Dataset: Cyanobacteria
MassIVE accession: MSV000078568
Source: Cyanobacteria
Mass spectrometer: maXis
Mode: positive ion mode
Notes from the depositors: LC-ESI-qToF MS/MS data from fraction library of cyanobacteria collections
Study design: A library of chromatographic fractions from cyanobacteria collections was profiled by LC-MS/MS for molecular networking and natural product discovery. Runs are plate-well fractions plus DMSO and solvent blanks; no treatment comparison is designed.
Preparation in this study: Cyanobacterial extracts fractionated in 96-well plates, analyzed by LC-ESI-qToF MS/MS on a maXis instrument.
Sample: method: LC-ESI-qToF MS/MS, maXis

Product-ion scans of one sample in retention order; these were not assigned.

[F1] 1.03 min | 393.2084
- dominant [above 40% of base peak]: 393.2087
- intermediate [10-40%]: 140.9985	149.0220	195.1286	196.0859	197.9684	230.0833	269.0640	281.0758	317.2763	342.0743	347.1200	370.7918
- minor [below 10%]: 166.9449

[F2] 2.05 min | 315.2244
- dominant [above 40% of base peak]: 315.2253
- intermediate [10-40%]: 146.0760	162.9752	178.9514	205.9564	228.9799	257.1070	309.0332	313.1713	313.2129
- minor [below 10%]: 101.9490	197.9702	237.9208	295.2022

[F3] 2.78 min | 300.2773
- dominant [above 40% of base peak]: 300.2782
- intermediate [10-40%]: 162.9744	240.9868	257.2456
- minor [below 10%]: 140.1432	189.1751	221.1140	239.2371	258.2567	263.7264	276.2619	279.1866	285.1494	298.1643

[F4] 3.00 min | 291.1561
- dominant [above 40% of base peak]: 160.1340	291.1568
- intermediate [10-40%]: 161.0633	171.0573	191.1065	217.1184	272.2027	273.1482	273.1723	274.1582	289.1393
- minor [below 10%]: 105.0726	162.0700	248.1783

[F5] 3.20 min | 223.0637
- dominant [above 40% of base peak]: 191.0012	207.0342	209.0138	223.0635
- intermediate [10-40%]: 149.0294	162.9690	189.0230	210.0169
- minor [below 10%]: 178.9725	189.1270	192.0010	203.1808	204.1851	208.0324

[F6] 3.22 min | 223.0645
- dominant [above 40% of base peak]: 191.0005	207.0324	209.0118
- intermediate [10-40%]: 178.9672	189.0220	192.9987	208.0336	210.0275	221.1133	223.0638
- minor [below 10%]: 160.9878	162.9682	181.1210	192.0023

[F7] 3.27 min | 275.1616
- dominant [above 40% of base peak]: 275.1627
- intermediate [10-40%]: 273.1477	273.1845
- minor [below 10%]: 133.0678	135.0815	149.1337	155.0573	195.1004	195.9379	207.1056	214.9239	239.1588	258.1557	259.1685

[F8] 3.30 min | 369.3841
- dominant [above 40% of base peak]: 324.3250	369.3855
- intermediate [10-40%]: 136.9798	167.9771	175.0781	258.1030	265.1653	268.2579	290.1350	291.1531	307.1816	314.1467	325.3297	367.3621

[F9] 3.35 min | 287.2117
- dominant [above 40% of base peak]: 287.2114
- intermediate [10-40%]: 272.1886
- minor [below 10%]: 120.9462	164.1207	189.9978	204.1251	216.1254	225.1653	240.0920	247.1011	257.1621	269.1938	285.1898	285.2750

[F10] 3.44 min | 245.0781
- dominant [above 40% of base peak]: 245.0786
- intermediate [10-40%]: 203.1042
- minor [below 10%]: 134.9794	135.0815	139.0885	140.1560	155.0723	162.9732	167.0706	183.1331	208.0977	213.0234	234.0599	243.2133

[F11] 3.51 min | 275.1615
- dominant [above 40% of base peak]: 273.1463	275.1606
- intermediate [10-40%]: 173.1364
- minor [below 10%]: 147.1238	148.1223	149.0234	191.0693	195.1394	201.1246	211.9850	227.0626	258.1609	273.1047	273.2313

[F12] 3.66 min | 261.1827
- dominant [above 40% of base peak]: 259.1672	261.1815
- intermediate [10-40%]: 205.1029	259.0721	259.1345
- minor [below 10%]: 97.0014	130.0747	197.9789	208.9967	218.9475	225.0995	235.1658	243.2129	244.1229

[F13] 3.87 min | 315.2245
- dominant [above 40% of base peak]: 273.1461
- intermediate [10-40%]: 274.1482	315.2221
- minor [below 10%]: 93.0680	105.0684	130.0824	162.1410	164.1156	259.1675	263.1429	272.1533	291.1582	292.1725	302.6714

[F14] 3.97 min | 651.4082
- dominant [above 40% of base peak]: 337.1990
- intermediate [10-40%]: 335.1837	338.2017	341.2064	649.3332
- minor [below 10%]: 165.0909	224.1157	239.1465	245.0786	336.1888	339.2188	362.1860	394.2354	559.7944

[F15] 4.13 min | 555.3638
- dominant [above 40% of base peak]: 289.1757
- intermediate [10-40%]: 257.1522	289.1483	290.1790	291.1903
- minor [below 10%]: 133.0838	190.9289	207.0798	208.1607	425.2475	444.1855	448.1363	471.2835	553.3115

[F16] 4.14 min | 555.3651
- dominant [above 40% of base peak]: 289.1767
- intermediate [10-40%]: 287.1657	290.1775	337.1936
- minor [below 10%]: 210.8910	219.1758	301.0913	339.2052	341.2090	343.2299	383.1803	386.1658	429.0598	496.1915

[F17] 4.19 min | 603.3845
- dominant [above 40% of base peak]: 337.1995
- intermediate [10-40%]: 338.2026	378.2345
- minor [below 10%]: 134.0682	189.0886	213.0931	270.2234	304.1724	305.1711	311.1492	339.2078	341.2071	484.8006	503.0995

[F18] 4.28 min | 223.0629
- dominant [above 40% of base peak]: 149.0238	162.9750	207.0321	223.0632
- intermediate [10-40%]: 119.0846	135.1192	171.0937	177.0528	191.0009	203.1780	208.0320	209.0144	221.1576	221.1969

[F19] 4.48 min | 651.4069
- dominant [above 40% of base peak]: 337.1978
- intermediate [10-40%]: 338.2026	651.4072
- minor [below 10%]: 259.1041	275.9443	305.1906	311.1626	314.2590	322.1993	337.0717	384.2226	387.1163	414.2729	499.0586

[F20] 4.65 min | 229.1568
- dominant [above 40% of base peak]: 229.1562
- minor [below 10%]: 127.0768	129.0720	137.1310	145.9301	155.9783	161.0682	162.0039	179.0804	186.9518	187.9625	201.0791	209.0829	227.1484

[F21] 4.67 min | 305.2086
- dominant [above 40% of base peak]: 229.1545	305.2079
- intermediate [10-40%]: 259.1685	303.2298
- minor [below 10%]: 101.0021	149.1317	201.1616	225.1635	243.1741	244.1771	273.2268	285.2202	303.1533	303.1925

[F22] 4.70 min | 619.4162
- dominant [above 40% of base peak]: 337.1992
- intermediate [10-40%]: 305.2081	306.2095	338.2000
- minor [below 10%]: 339.2054

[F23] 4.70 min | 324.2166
- dominant [above 40% of base peak]: 292.1895	324.2170
- intermediate [10-40%]: 95.0848	133.1059	187.1497	198.1443	232.1682	233.1535	246.1868	274.1794	289.1891	293.1958	314.2100	315.7143

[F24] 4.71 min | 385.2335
- dominant [above 40% of base peak]: 305.2077
- intermediate [10-40%]: 306.2125
- minor [below 10%]: 175.1517	233.1533	259.1787	260.1656	263.2106	292.1609	306.2683	343.2174	346.7039	352.6760	354.0338	385.2291

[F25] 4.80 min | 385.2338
- dominant [above 40% of base peak]: 305.2090
- intermediate [10-40%]: 95.0849	141.0738	214.0905	306.2131	307.2211	343.2213	344.2595	383.2207	385.2376
- minor [below 10%]: 110.1040	125.0597	294.1917	309.1362

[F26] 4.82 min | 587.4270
- dominant [above 40% of base peak]: 303.1924	305.2087
- intermediate [10-40%]: 304.1978	306.2118
- minor [below 10%]: 259.1639

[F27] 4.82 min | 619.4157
- dominant [above 40% of base peak]: 337.1977
- intermediate [10-40%]: 303.1926	305.2098	338.1957
- minor [below 10%]: 117.0867	227.1972	303.1508	303.2705	305.1732	339.2021	342.2242	424.2469	437.1221	534.2782

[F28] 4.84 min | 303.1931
- dominant [above 40% of base peak]: 303.1943
- intermediate [10-40%]: 301.1388
- minor [below 10%]: 145.1000	173.1324	191.1444	197.1343	227.1822	235.2085	243.2036	257.1468	257.2269	267.2084	285.2264	286.2344

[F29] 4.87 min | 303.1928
- dominant [above 40% of base peak]: 303.1935
- intermediate [10-40%]: 227.1792	301.1368	301.1769
- minor [below 10%]: 105.0696	109.1019	177.1642	199.1522	201.1622	215.1398	260.1706	285.2207	286.2273	301.2137

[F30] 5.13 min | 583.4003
- dominant [above 40% of base peak]: 303.1904
- intermediate [10-40%]: 304.1985	305.2052
- minor [below 10%]: 158.9667	204.1182	251.1968	268.9654	283.0601	288.0263	301.1480	335.2261	430.9084	455.3044	535.1204

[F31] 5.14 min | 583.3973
- dominant [above 40% of base peak]: 303.1929
- intermediate [10-40%]: 301.1385	304.1963	305.1984
- minor [below 10%]: 231.2124	275.0126	303.1555	351.2056	358.2462	385.6530	395.2306	469.2370	537.2202	551.3460

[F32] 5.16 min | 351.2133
- dominant [above 40% of base peak]: 351.2141
- intermediate [10-40%]: 349.0580
- minor [below 10%]: 116.0017	267.2934	274.1819	275.1700	292.1808	308.1931	311.0746	314.2024	319.1836	332.2230	336.2583	349.1812

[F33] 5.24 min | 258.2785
- dominant [above 40% of base peak]: 258.2794
- minor [below 10%]: 105.0724	153.1306	162.9755	175.9320	184.0900	192.0853	214.9179	218.0994	233.0955	240.2769	256.2188	256.2584	256.2947

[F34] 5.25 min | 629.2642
- dominant [above 40% of base peak]: 303.1913	349.0571
- intermediate [10-40%]: 201.0848	257.1573	301.1426	304.1954	305.2030	325.2103	412.1294	487.0677	496.8698
- minor [below 10%]: 265.1445	301.1086	349.1274

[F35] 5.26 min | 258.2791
- dominant [above 40% of base peak]: 258.2779
- intermediate [10-40%]: 256.2955
- minor [below 10%]: 46.9375	111.1167	136.8819	148.1196	162.9653	193.0102	212.0715	219.1743	225.1324	236.1708	239.2017	256.1340

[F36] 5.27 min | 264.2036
- dominant [above 40% of base peak]: 119.0845	189.1653	217.1601	235.1684
- intermediate [10-40%]: 121.0627	133.0997	149.0971	153.0905	157.0631	175.1471	218.1619	221.1545	231.1378	264.2063

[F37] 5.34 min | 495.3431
- dominant [above 40% of base peak]: 259.1663
- intermediate [10-40%]: 260.1699	277.1764	278.1776	495.3467
- minor [below 10%]: 146.0946	158.9639	179.1131	202.1610	243.1588	276.9996	333.2030	351.1338	417.0109

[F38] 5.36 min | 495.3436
- dominant [above 40% of base peak]: 259.1665
- intermediate [10-40%]: 260.1700	277.1770
- minor [below 10%]: 261.1721	278.1801	495.3458

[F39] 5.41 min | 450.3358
- dominant [above 40% of base peak]: 450.3370
- intermediate [10-40%]: 432.3254	433.3307
- minor [below 10%]: 348.2355	417.3011	434.3315	447.2505	448.2562

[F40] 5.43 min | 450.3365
- dominant [above 40% of base peak]: 432.3247	450.3369
- intermediate [10-40%]: 433.3282
- minor [below 10%]: 417.3024	434.3321

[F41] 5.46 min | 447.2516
- dominant [above 40% of base peak]: 432.3258
- intermediate [10-40%]: 433.3290	447.2499
- minor [below 10%]: 149.0634	334.2545	337.8438	356.1302	396.6811	404.3326	445.0544

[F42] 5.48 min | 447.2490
- dominant [above 40% of base peak]: 432.3251	447.2499
- intermediate [10-40%]: 395.1644	404.3318	433.3319
- minor [below 10%]: 123.0650	140.0687	171.0677	176.1275	249.9244	299.1646	309.0956	369.1800	429.3115

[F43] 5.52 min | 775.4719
- dominant [above 40% of base peak]: 351.2123
- intermediate [10-40%]: 352.2137	447.2468	775.4807
- minor [below 10%]: 292.9025	297.8784	338.9704	350.1839	356.2458	448.2470	453.2555	462.8714	578.7977	762.4783

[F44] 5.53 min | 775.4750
- dominant [above 40% of base peak]: 351.2134
- intermediate [10-40%]: 352.2157	447.2482	775.4714
- minor [below 10%]: 204.0724	319.1846	352.2682	353.2192	359.2300	383.1720	447.3228	448.2527	568.8877	633.2941

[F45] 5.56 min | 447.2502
- dominant [above 40% of base peak]: 447.2503
- intermediate [10-40%]: 173.0210
- minor [below 10%]: 162.9728	174.0299	175.0367	193.0874	297.2177	335.1017	371.0010	371.1672	378.8453	404.1456	407.2210	445.3070

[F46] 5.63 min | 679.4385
- dominant [above 40% of base peak]: 351.2126
- intermediate [10-40%]: 349.2000	352.2201
- minor [below 10%]: 132.9850	233.0499	279.2332	289.1687	342.2868	357.1865	357.2147	360.2268	372.2174	642.9507	679.4483

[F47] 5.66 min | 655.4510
- dominant [above 40% of base peak]: 351.2131
- intermediate [10-40%]: 352.2164	353.2198
- minor [below 10%]: 277.1456	319.1921	327.2337	349.1967	448.1822	636.1874

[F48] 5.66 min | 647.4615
- dominant [above 40% of base peak]: 343.2238
- intermediate [10-40%]: 154.0652	193.0848	195.1530	220.9396	317.2019	325.2177	327.2277	328.2368	341.2039	342.2378	344.2277	349.2017	469.7856

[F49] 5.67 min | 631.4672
- dominant [above 40% of base peak]: 327.2265
- intermediate [10-40%]: 325.2132	328.2343
- minor [below 10%]: 259.8863	288.9260	293.1890	305.2080	326.2133	329.2203	330.2368	331.2195	345.2388	351.2141	352.2149

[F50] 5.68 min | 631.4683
- dominant [above 40% of base peak]: 327.2284
- intermediate [10-40%]: 328.2325	351.2109
- minor [below 10%]: 301.1413	325.2146	326.2132	327.2912	329.1657	329.2358	476.8427

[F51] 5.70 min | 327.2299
- dominant [above 40% of base peak]: 327.2305
- intermediate [10-40%]: 287.1621
- minor [below 10%]: 133.0975	161.1316	173.1362	227.1809	269.1026	269.2264	285.2759	286.3168	287.2383	288.1625	288.2399	325.2121

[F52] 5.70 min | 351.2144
- dominant [above 40% of base peak]: 351.2137
- intermediate [10-40%]: 319.7062	349.1885
- minor [below 10%]: 133.0861	151.0058	159.1173	163.1002	180.0681	181.1083	280.8984	294.1643	333.1819	338.7181	342.7253

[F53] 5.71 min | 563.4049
- dominant [above 40% of base peak]: 327.2290
- intermediate [10-40%]: 259.1666	328.2284	561.3974
- minor [below 10%]: 187.0991	253.1718	272.2061	301.1423	305.2421	328.2605	345.2408	346.2528	384.2018	447.1554

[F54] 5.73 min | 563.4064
- dominant [above 40% of base peak]: 327.2278	328.2291
- intermediate [10-40%]: 259.1689	325.2111	329.2330	345.2379	561.3919
- minor [below 10%]: 258.1218	260.9521	299.1632	326.2082	331.1214	429.8384	561.3112

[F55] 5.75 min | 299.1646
- dominant [above 40% of base peak]: 259.1661	297.1819	299.1619
- intermediate [10-40%]: 239.2454	248.9998	257.2048	260.1679	277.1820
- minor [below 10%]: 142.0536	167.0856	222.1298	237.1868	248.1716	257.1697

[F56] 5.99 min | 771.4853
- dominant [above 40% of base peak]: 771.4822
- intermediate [10-40%]: 307.9727	327.2354	421.2346	465.2285	469.3315	470.3105	481.1997
- minor [below 10%]: 133.1017	186.9842	339.1804	450.1674	503.1823	671.0140

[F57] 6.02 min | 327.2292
- dominant [above 40% of base peak]: 325.2139	327.2286
- intermediate [10-40%]: 267.2729	269.2261	285.2745
- minor [below 10%]: 123.1119	147.1150	201.1664	213.1680	227.1874	268.2691	270.2249	287.1577	287.2385

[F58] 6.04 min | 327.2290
- dominant [above 40% of base peak]: 325.2120	327.2314
- intermediate [10-40%]: 195.0975	210.8968	269.2243	285.2788	287.2377	325.1668
- minor [below 10%]: 103.0810	149.1312	159.1147	209.0947	269.9158	324.2638

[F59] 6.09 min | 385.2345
- dominant [above 40% of base peak]: 385.2347
- intermediate [10-40%]: 342.2422	360.2513
- minor [below 10%]: 145.1031	149.0254	197.0951	203.1837	229.0874	319.2132	325.2117	327.2271	343.2292	370.3460	381.2426

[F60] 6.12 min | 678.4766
- dominant [above 40% of base peak]: 325.2088	385.2285	678.4684
- intermediate [10-40%]: 121.0653	256.0666	291.2255	327.2149	337.2063	361.1858	383.2339	489.1635	523.9739	566.2798	647.4273

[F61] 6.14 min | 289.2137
- dominant [above 40% of base peak]: 269.2249	287.2357	289.2127
- intermediate [10-40%]: 133.0982	152.1042	177.1630	185.1251	199.1475	227.1757	231.1790	270.2367	286.3047	287.1945	287.3090

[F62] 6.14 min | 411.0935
- dominant [above 40% of base peak]: 411.0928
- intermediate [10-40%]: 201.1662	335.1230	369.1983
- minor [below 10%]: 147.1184	161.1034	209.0424	223.1004	327.9425	340.1432	345.2301	373.2807	394.1948	408.2799

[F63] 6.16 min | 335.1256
- dominant [above 40% of base peak]: 335.1248
- intermediate [10-40%]: 205.0816
- minor [below 10%]: 174.1314	175.1122	177.1241	181.0894	183.1124	189.1048	231.1947	294.2426	305.1759	320.1065	320.1812	333.2099

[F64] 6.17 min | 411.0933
- dominant [above 40% of base peak]: 411.0944
- minor [below 10%]: 147.9792	150.0438	165.1266	169.0567	187.0718	210.0251	221.1378	271.0940	298.0916	325.1530	326.9819	335.1256	336.1229

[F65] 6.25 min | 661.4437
- dominant [above 40% of base peak]: 341.2074	343.2232
- intermediate [10-40%]: 283.1625	337.2352	338.2426	339.2476	342.2135	344.2269	385.2304	661.4387
- minor [below 10%]: 189.0855	190.1007	239.1339	325.2140

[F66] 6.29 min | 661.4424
- dominant [above 40% of base peak]: 343.2224
- intermediate [10-40%]: 235.1322	300.2044	338.2393	341.2085	342.2186	661.4382
- minor [below 10%]: 145.9384	179.1053	189.0890	203.0420	271.1396	316.1915	346.2221

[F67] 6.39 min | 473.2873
- dominant [above 40% of base peak]: 473.2871
- intermediate [10-40%]: 313.2155
- minor [below 10%]: 156.9808	165.0501	172.9648	231.1643	314.2299	354.2057	383.2774	407.1435	411.2878	413.2853	455.2744	456.2784

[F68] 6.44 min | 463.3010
- dominant [above 40% of base peak]: 463.3029
- intermediate [10-40%]: 461.2528
- minor [below 10%]: 131.0895	144.0743	199.1285	222.1329	299.2015	315.0392	349.7075	387.2568	420.1835	426.7792	447.2914	461.3397

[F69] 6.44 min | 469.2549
- dominant [above 40% of base peak]: 124.1244	145.0217	157.1042	165.0523	183.1220	206.2415	235.9843	293.0184	307.9489	334.9672	393.1768	393.4254	466.3092	467.3008

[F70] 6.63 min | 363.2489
- dominant [above 40% of base peak]: 363.2514
- intermediate [10-40%]: 226.9528	286.3138	323.2078	325.2144	361.2385
- minor [below 10%]: 149.1387	151.0826	158.9630	180.0923	251.1458	266.9852	287.2021	307.1713

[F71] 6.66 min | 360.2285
- dominant [above 40% of base peak]: 360.2290
- intermediate [10-40%]: 190.0944	217.1232	226.9545
- minor [below 10%]: 158.9748	177.1271	207.1085	223.1308	234.1572	250.0834	266.1599	315.2656	319.2244	358.2518

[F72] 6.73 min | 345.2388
- dominant [above 40% of base peak]: 343.2250	345.2379
- minor [below 10%]: 109.0997	159.9613	161.9885	183.1216	201.1210	212.1580	221.0277	223.1420	235.1544	243.2092	285.2193	301.2220

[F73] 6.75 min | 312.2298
- dominant [above 40% of base peak]: 312.2289
- minor [below 10%]: 127.8272	138.8584	158.1172	209.0082	241.1042	242.9832	248.1436	248.1907	250.1758	298.1395	302.8996	304.0331	310.2660

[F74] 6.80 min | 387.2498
- dominant [above 40% of base peak]: 387.2492
- intermediate [10-40%]: 299.1593	312.2279	385.2343
- minor [below 10%]: 117.0738	177.1641	185.1336	258.1187	258.1616	309.2237	317.2087	327.0763	385.1825	385.2855

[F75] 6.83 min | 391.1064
- dominant [above 40% of base peak]: 391.1063
- intermediate [10-40%]: 389.2637
- minor [below 10%]: 109.1019	147.1164	167.0318	250.2137	286.3133	291.7018	312.2296	314.2099	325.2104	346.1224	373.2316	388.2539

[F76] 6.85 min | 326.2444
- dominant [above 40% of base peak]: 326.2454
- intermediate [10-40%]: 285.2780	286.3086	306.2466
- minor [below 10%]: 111.1188	119.0834	157.1654	221.1347	224.1703	227.1739	282.2737	287.1843	289.1754	305.2521

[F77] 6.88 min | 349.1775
- dominant [above 40% of base peak]: 349.1777
- intermediate [10-40%]: 347.2539
- minor [below 10%]: 80.0481	107.0890	133.0998	185.0849	231.1765	271.2414	301.2157	305.1724	308.7073	309.2059	315.2336	321.2788

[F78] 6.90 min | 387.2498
- dominant [above 40% of base peak]: 387.2515
- intermediate [10-40%]: 309.2042
- minor [below 10%]: 95.0480	123.0804	149.0255	188.1130	207.0970	310.2099	324.2676	326.2443	349.1835	351.2987	385.2398	385.2919

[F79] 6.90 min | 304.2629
- dominant [above 40% of base peak]: 166.1223	304.2641
- minor [below 10%]: 96.0425	156.0898	199.1774	202.1615	208.1690	220.1714	222.1886	230.2126	236.2047	260.1529	302.1457	302.2217

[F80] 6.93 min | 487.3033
- dominant [above 40% of base peak]: 487.3021
- minor [below 10%]: 165.1574	272.9978	298.6728	329.1772	337.9900	397.2598	399.9374	401.2477	429.2911	443.3142	444.3242	485.2962	485.7913

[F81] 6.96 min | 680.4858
- dominant [above 40% of base peak]: 377.2306
- intermediate [10-40%]: 378.2331
- minor [below 10%]: 154.9856	369.1149	377.6505	382.2310	441.2969	471.3530	498.7574	656.6823	677.4270

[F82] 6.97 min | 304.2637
- dominant [above 40% of base peak]: 304.2637
- minor [below 10%]: 149.0236	150.0948	156.1392	164.1077	166.1220	208.1685	222.1970	234.1871	248.2012	249.1852	259.2385	285.2217	302.1381

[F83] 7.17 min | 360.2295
- dominant [above 40% of base peak]: 360.2303
- minor [below 10%]: 113.0929	125.0974	133.1044	151.0353	185.1271	193.0779	207.9626	226.9515	278.2284	279.0671	292.0487	305.2490	319.2024

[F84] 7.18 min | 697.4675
- dominant [above 40% of base peak]: 360.2288
- intermediate [10-40%]: 361.2336	363.2496	364.2531

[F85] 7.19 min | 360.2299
- dominant [above 40% of base peak]: 360.2302
- minor [below 10%]: 109.1062	139.1137	149.1363	160.1230	169.1215	191.1435	193.0836	259.2122	319.2067	320.2042	325.2646	358.2360	358.2925

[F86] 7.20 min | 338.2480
- dominant [above 40% of base peak]: 338.2484
- intermediate [10-40%]: 200.1077
- minor [below 10%]: 105.0701	133.0977	151.1184	156.0973	201.1101	202.1129	214.1210	246.1861	247.1796	258.9349	318.1980	319.2850

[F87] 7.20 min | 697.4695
- dominant [above 40% of base peak]: 360.2294	363.2485
- intermediate [10-40%]: 361.2347	364.2552
- minor [below 10%]: 362.2375	697.4656

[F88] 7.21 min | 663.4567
- dominant [above 40% of base peak]: 360.2304	361.2334
- intermediate [10-40%]: 345.2054	362.2352	363.2466
- minor [below 10%]: 232.9379	288.8207	329.2458	369.2372	455.3770	491.3462	498.1310	535.3326	663.4534

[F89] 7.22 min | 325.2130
- dominant [above 40% of base peak]: 325.2138
- minor [below 10%]: 70.9695	111.0769	135.0443	137.0589	151.1157	164.1537	237.1933	277.1771	277.2157	285.2781	286.2797	286.3098	304.0124

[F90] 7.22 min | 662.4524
- dominant [above 40% of base peak]: 360.2305
- intermediate [10-40%]: 361.2308	363.2507
- minor [below 10%]: 281.1449	325.2534	362.2282	660.8077

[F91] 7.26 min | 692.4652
- dominant [above 40% of base peak]: 390.2394
- intermediate [10-40%]: 325.2118	327.1959	327.2296	369.2375	389.2672	391.2415
- minor [below 10%]: 220.9362	226.9480	246.1258	326.2369	360.2300	390.0931	456.3103
